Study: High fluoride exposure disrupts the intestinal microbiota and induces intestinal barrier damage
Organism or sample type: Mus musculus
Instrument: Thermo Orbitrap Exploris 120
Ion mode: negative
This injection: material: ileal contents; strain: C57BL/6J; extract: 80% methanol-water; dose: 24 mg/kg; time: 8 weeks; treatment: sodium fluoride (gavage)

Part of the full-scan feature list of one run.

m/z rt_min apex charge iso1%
494.361 5.48 1.1e6 - -
787.395 5.48 5.1e5 1 35
636.260 5.49 6.5e5 1 39
371.254 5.49 1.5e6 1 21
485.326 5.49 5.3e5 1 31
479.319 5.49 4.7e5 - -
558.306 5.50 5.3e5 1 51
435.274 5.51 2.9e6 1 27
459.272 5.51 1.3e6 1 26
509.221 5.51 1.2e6 1 31
393.136 5.51 8.0e5 - -
531.203 5.51 4.9e5 1 43
781.561 5.51 4.6e5 1 48
591.135 5.51 4.4e5 1 36
577.374 5.51 3.6e5 1 59
313.078 5.51 3.6e5 - -
701.499 5.52 2.0e6 1 45
409.132 5.52 1.7e6 1 28
345.183 5.52 1.5e6 1 21
491.210 5.52 1.3e6 1 36
685.504 5.52 1.2e6 1 45
470.048 5.52 8.9e5 1 20
857.596 5.52 6.0e5 1 57
552.127 5.52 5.2e5 1 26
428.106 5.52 5.1e5 1 40
329.188 5.52 4.9e5 - -
699.379 5.52 4.4e5 1 44
355.211 5.52 3.6e5 - -
389.269 5.52 1.4e6 1 34
539.215 5.52 5.7e5 - -
776.513 5.52 4.2e5 1 54
297.733 5.53 5.2e5 - -
337.238 5.54 5.9e5 1 20
440.280 5.55 7.3e5 1 25
415.281 5.55 1.7e6 1 25
112.985 5.55 1.3e6 - -
295.140 5.55 7.5e5 - -
452.277 5.56 1.9e6 - -
455.316 5.56 2.5e6 1 37
349.238 5.56 2.1e6 1 23
383.352 5.56 1.2e6 1 28
471.311 5.56 4.9e5 1 33
456.275 5.56 4.1e5 1 38
515.206 5.56 3.8e5 - -
419.256 5.57 1.8e6 - -
501.321 5.57 1.2e6 1 39
620.424 5.57 5.0e5 - -
361.238 5.57 4.9e5 1 29
607.513 5.57 3.7e5 1 30
611.379 5.58 6.4e5 1 31
612.260 5.58 4.1e5 1 46
91.004 5.58 2.6e6 - -
538.353 5.59 8.9e5 1 39
91.004 5.60 2.8e6 - -
619.421 5.60 1.3e6 - -
411.147 5.60 6.4e5 1 35
333.205 5.60 4.8e5 1 23
495.332 5.60 4.4e5 1 37
449.327 5.60 3.6e5 1 31
255.822 5.61 3.6e5 - -
271.227 5.61 2.7e6 1 19
699.380 5.61 1.7e6 1 35
371.152 5.61 5.9e5 1 25
458.290 5.62 3.9e5 1 28
341.244 5.62 1.0e6 1 19
565.337 5.63 1.1e6 1 35
291.196 5.63 4.7e5 1 18
101.934 5.63 2.7e6 - -
725.395 5.64 7.8e5 1 34
649.343 5.64 4.4e5 - -
556.361 5.65 6.8e5 1 30
341.305 5.65 6.2e5 - -
552.203 5.65 2.0e6 1 33
91.004 5.66 2.7e6 - -
520.265 5.66 4.4e5 - -
173.926 5.66 7.2e5 - -
606.509 5.67 8.2e5 - -
553.337 5.67 6.6e5 1 28
437.236 5.67 4.2e5 1 38
129.936 5.67 3.9e5 - -
608.317 5.67 5.7e5 1 23
581.332 5.68 1.4e6 1 37
640.255 5.68 1.1e6 1 43
480.307 5.68 4.8e5 1 25
623.342 5.68 4.5e5 1 36
530.301 5.68 1.6e6 1 31
464.292 5.68 3.6e5 - -
469.295 5.69 1.3e6 1 27
393.157 5.69 3.6e5 - -
117.928 5.69 3.3e6 - -
414.126 5.69 2.9e6 1 25
91.004 5.69 2.7e6 - -
378.149 5.69 1.4e6 1 28
443.156 5.69 8.0e5 - -
460.062 5.69 4.7e5 - -
613.444 5.69 4.6e5 1 45
424.155 5.69 3.7e5 - -
363.214 5.70 1.8e6 1 22
456.068 5.70 1.7e6 1 21
98.939 5.70 1.7e6 - -
420.092 5.70 6.8e5 1 20
762.573 5.70 6.8e5 - -
341.232 5.70 6.4e5 1 22
239.067 5.70 3.7e5 - -
542.221 5.71 7.1e5 1 41
529.301 5.71 9.4e5 - -
566.345 5.71 7.6e5 - -
375.253 5.71 5.0e5 1 22
256.846 5.71 5.0e5 - -
471.311 5.72 4.3e5 1 40
593.478 5.72 2.0e6 1 36
117.928 5.73 3.2e6 - -
408.311 5.73 6.6e5 1 24
379.204 5.73 6.2e5 1 25
429.296 5.74 2.3e6 1 22
483.311 5.74 6.2e5 1 32
529.222 5.74 5.4e5 1 33
725.395 5.74 5.1e5 1 38
355.204 5.74 3.8e5 1 26
363.253 5.74 6.7e5 1 24
419.152 5.74 4.8e5 1 28
91.004 5.75 2.5e6 - -
561.327 5.75 6.9e5 1 30
373.044 5.75 4.1e5 1 29
316.778 5.76 6.8e5 - -
381.264 5.76 4.8e5 1 26
327.197 5.76 4.1e5 - -
455.316 5.77 1.5e6 1 31
501.321 5.77 1.1e6 1 35
314.139 5.77 4.1e5 - -
625.343 5.78 1.1e6 1 33
355.227 5.78 7.3e5 1 25
544.236 5.78 6.3e5 1 44
444.311 5.78 3.2e6 1 27
478.293 5.78 2.5e6 1 29
271.227 5.78 6.3e5 1 17
297.733 5.78 5.3e5 - -
277.770 5.79 1.0e6 1 17
445.173 5.79 8.5e5 - -
753.566 5.79 4.0e5 1 56
440.280 5.79 2.3e6 1 29
422.108 5.79 1.5e6 1 21
497.093 5.79 1.5e6 - -
207.836 5.79 7.6e5 - -
540.205 5.79 7.1e5 1 35
137.892 5.79 5.7e5 - -
458.049 5.79 5.3e5 - -
241.793 5.79 5.0e5 - -
128.928 5.79 4.2e5 - -
410.327 5.79 3.8e5 1 37
595.493 5.80 2.3e6 1 37
98.939 5.80 2.1e6 - -
380.165 5.80 1.8e6 1 28
454.053 5.80 1.8e6 1 21
114.934 5.80 1.7e6 - -
412.111 5.80 1.2e6 1 31
118.927 5.80 1.1e6 - -
462.078 5.80 9.9e5 1 27
395.173 5.80 9.5e5 1 17
329.188 5.80 9.2e5 1 20
205.839 5.80 8.1e5 - -
498.095 5.80 7.9e5 1 30
697.418 5.80 5.4e5 1 52
443.173 5.80 4.8e5 - -
617.476 5.80 4.4e5 1 50
438.171 5.80 4.2e5 - -
558.010 5.80 4.2e5 - -
833.518 5.80 3.7e5 - -
560.007 5.80 3.6e5 - -
365.230 5.80 2.6e6 1 21
233.154 5.80 1.6e6 1 22
463.288 5.80 1.1e6 - -
193.815 5.80 9.5e5 - -
132.900 5.80 8.5e5 - -
818.590 5.80 8.4e5 1 41
591.462 5.80 7.9e5 1 27
467.312 5.80 6.9e5 - -
243.196 5.80 4.2e5 - -
738.505 5.80 3.9e5 - -
438.299 5.81 2.4e6 1 26
393.275 5.81 1.4e6 1 25
638.276 5.81 5.7e5 1 47
536.208 5.81 4.6e5 1 39
406.295 5.81 4.6e5 - -
162.839 5.81 4.2e5 - -
529.300 5.81 4.7e5 1 37
566.346 5.82 3.3e6 - -
153.868 5.82 2.5e6 - -
155.865 5.82 1.5e6 - -
381.263 5.82 3.7e5 - -
317.212 5.83 2.3e6 1 21
313.238 5.83 4.7e5 - -
537.327 5.83 7.7e5 1 23
561.327 5.83 5.8e5 1 29
524.335 5.83 4.8e5 1 27
373.044 5.84 5.7e5 1 31
345.243 5.85 1.5e6 1 28
573.452 5.85 4.5e5 - -
526.351 5.86 2.6e6 1 26
453.301 5.86 1.1e6 1 31
457.211 5.86 7.0e5 1 26
91.004 5.86 2.2e6 - -
321.243 5.86 1.1e6 1 21
499.306 5.86 4.3e5 1 30
567.353 5.87 2.7e6 1 35
667.278 5.87 3.7e5 1 48
328.249 5.87 1.0e6 1 24
313.274 5.88 5.1e5 - -
173.926 5.88 7.4e5 - -
117.928 5.89 2.9e6 - -
284.223 5.89 1.9e6 1 17
98.939 5.89 1.9e6 - -
687.520 5.90 4.1e5 1 46
163.897 5.90 3.6e5 - -
343.227 5.91 1.3e6 1 25
485.326 5.91 5.9e5 1 28
651.359 5.91 5.3e5 1 32
505.301 5.91 1.2e6 1 26
397.331 5.91 6.3e5 - -
361.274 5.91 3.6e5 - -
565.337 5.92 6.5e5 - -
91.004 5.92 2.1e6 - -
290.853 5.92 4.7e5 - -
129.936 5.92 4.6e5 - -
314.139 5.93 9.4e5 1 20
462.298 5.93 8.1e5 - -
477.194 5.93 5.4e5 1 33
367.321 5.93 6.1e5 - -
464.314 5.94 4.3e5 - -
366.264 5.95 6.0e5 1 23
554.345 5.96 6.7e5 - -
295.736 5.96 3.9e5 1 14
91.004 5.96 2.0e6 - -
407.279 5.97 5.8e5 1 30
399.253 5.97 4.8e5 1 27
450.268 5.97 4.7e5 - -
361.274 5.97 4.6e5 1 23
802.563 5.97 3.9e5 - -
816.491 5.98 3.9e5 - -
117.928 5.99 3.0e6 - -
201.802 5.99 1.9e6 - -
369.275 5.99 2.6e6 1 24
192.928 5.99 5.0e5 - -
442.295 5.99 4.7e5 1 26
552.368 5.99 4.7e5 - -
469.201 5.99 4.6e5 - -
337.111 6.00 5.3e5 1 21
116.931 6.00 5.3e5 - -
146.938 6.00 4.1e5 - -
98.939 6.00 2.7e6 - -
744.562 6.00 1.2e6 1 53
194.906 6.00 5.3e5 - -
190.928 6.00 9.2e5 - -
441.300 6.00 8.8e5 - -
522.136 6.00 8.0e5 1 24
397.204 6.00 4.2e5 - -
734.534 6.00 3.6e5 1 48
518.142 6.01 2.3e6 1 25
207.836 6.01 5.4e5 - -
457.225 6.01 2.4e6 1 34
205.839 6.01 6.2e5 - -
112.985 6.02 1.5e6 - -
747.564 6.02 9.5e5 1 49
432.278 6.02 6.7e5 1 25
402.268 6.02 6.6e5 1 31
196.811 6.02 4.2e5 - -
395.152 6.02 2.0e6 1 29
557.151 6.02 7.4e5 1 38
505.301 6.02 6.2e5 1 24
443.157 6.02 4.8e5 1 18
531.317 6.02 3.6e5 - -
462.228 6.03 4.0e5 1 35
98.939 6.04 2.7e6 - -
472.042 6.04 6.1e5 1 31
436.066 6.04 5.7e5 1 19
144.918 6.05 5.1e5 - -
234.819 6.05 1.3e6 - -
593.369 6.05 1.1e6 1 38
537.327 6.05 8.2e5 1 35
235.820 6.05 4.0e5 - -
403.284 6.06 1.1e6 1 33
342.264 6.06 1.1e6 1 23
323.171 6.07 1.0e6 1 20
369.173 6.07 8.2e5 1 28
609.363 6.07 5.9e5 1 35
442.295 6.07 2.8e6 1 31
250.144 6.07 1.1e6 1 15
401.090 6.07 9.9e5 1 27
337.142 6.07 9.6e5 1 25
384.274 6.07 5.6e5 - -
349.223 6.07 3.7e5 1 29
395.229 6.08 5.7e5 - -
380.280 6.08 4.5e5 1 33
580.234 6.08 4.4e5 1 51
485.282 6.09 1.5e6 1 32
249.149 6.10 5.3e5 1 17
477.281 6.11 2.0e6 - -
395.291 6.12 1.6e6 1 22
335.235 6.12 3.7e5 - -
399.183 6.12 9.1e5 1 26
391.284 6.12 7.0e5 1 23
727.411 6.13 5.6e5 1 39
568.361 6.14 8.5e5 1 36
499.306 6.14 6.7e5 1 34
453.301 6.15 9.8e5 1 30
428.283 6.15 5.1e5 1 26
583.457 6.15 9.5e5 1 33
336.254 6.15 7.5e5 1 20
565.229 6.15 5.7e5 - -
117.928 6.15 2.7e6 - -
409.295 6.16 9.7e5 1 23
236.817 6.16 5.4e5 - -
363.289 6.16 6.9e5 1 22
269.212 6.16 6.3e5 1 19
423.347 6.16 6.1e5 1 36
100.936 6.17 7.7e5 - -
100.929 6.17 4.2e5 - -
478.284 6.18 3.7e5 - -
368.280 6.19 3.1e6 1 20
557.457 6.19 7.9e5 - -
422.199 6.19 3.6e5 1 43
580.234 6.20 3.2e6 1 36
98.939 6.21 2.9e6 - -
626.239 6.21 4.9e5 - -
961.625 6.21 4.7e5 1 90
117.928 6.21 3.0e6 - -
548.296 6.22 1.0e6 1 27
607.384 6.22 4.1e5 1 56
295.227 6.23 1.3e6 1 24
98.939 6.24 3.0e6 - -
558.460 6.24 4.0e5 - -
633.436 6.25 6.2e5 - -
100.937 6.25 5.9e5 - -
100.929 6.26 4.7e5 - -
350.269 6.27 3.7e5 - -
636.348 6.29 3.6e5 - -
98.939 6.30 3.2e6 - -
640.291 6.30 1.1e6 1 35
668.286 6.30 6.2e5 - -
271.227 6.30 1.3e6 1 16
762.572 6.30 7.4e5 1 52
558.333 6.30 5.7e5 - -
100.929 6.30 4.9e5 - -
102.938 6.30 4.3e5 - -
397.168 6.30 4.2e5 1 26
459.311 6.31 5.5e5 1 41
356.280 6.31 3.9e5 - -
595.384 6.31 8.3e5 1 35
100.929 6.32 4.6e5 - -
435.311 6.32 5.3e5 1 30
389.305 6.33 4.1e5 - -
405.300 6.33 2.4e6 1 27
505.225 6.33 4.7e5 1 45
593.369 6.34 4.2e5 1 45
424.285 6.34 1.2e6 1 33
524.211 6.34 3.6e5 1 41
621.400 6.35 6.1e5 1 40
100.929 6.36 5.4e5 - -
420.116 6.36 4.1e5 1 44
449.147 6.37 4.3e5 1 29
605.294 6.37 4.0e5 1 38
687.520 6.37 1.3e6 1 49
100.939 6.37 6.1e5 - -
356.186 6.38 1.9e6 1 18
444.311 6.38 6.5e5 1 28
469.331 6.39 5.4e5 1 33
467.282 6.40 9.5e5 - -
577.205 6.40 5.6e5 - -
389.245 6.41 2.5e6 1 23
471.310 6.41 8.0e5 1 26
553.119 6.41 7.8e5 1 47
863.664 6.41 6.2e5 - -
468.285 6.41 3.7e5 - -
464.314 6.42 1.5e6 - -
102.938 6.42 7.3e5 - -
514.111 6.42 6.0e5 1 39
382.295 6.43 5.3e5 1 22
431.258 6.43 4.7e5 1 33
425.147 6.43 3.7e5 1 26
297.243 6.43 5.3e5 1 23
165.019 6.43 5.3e5 - -
215.032 6.43 4.0e5 - -
862.661 6.44 1.2e6 - -
100.937 6.44 9.6e5 - -
438.058 6.44 9.6e5 1 26
100.929 6.44 8.9e5 - -
576.475 6.44 7.8e5 1 28
698.465 6.44 5.5e5 1 51
638.363 6.44 4.9e5 1 43
616.507 6.44 4.6e5 1 40
576.203 6.44 1.9e6 - -
375.147 6.44 9.6e5 1 17
396.116 6.44 9.1e5 1 29
439.284 6.44 6.8e5 1 33
586.504 6.44 6.4e5 1 43
626.536 6.44 5.8e5 1 44
658.435 6.44 5.8e5 1 47
451.272 6.44 5.1e5 1 40
585.197 6.44 4.3e5 - -
607.457 6.44 4.2e5 - -
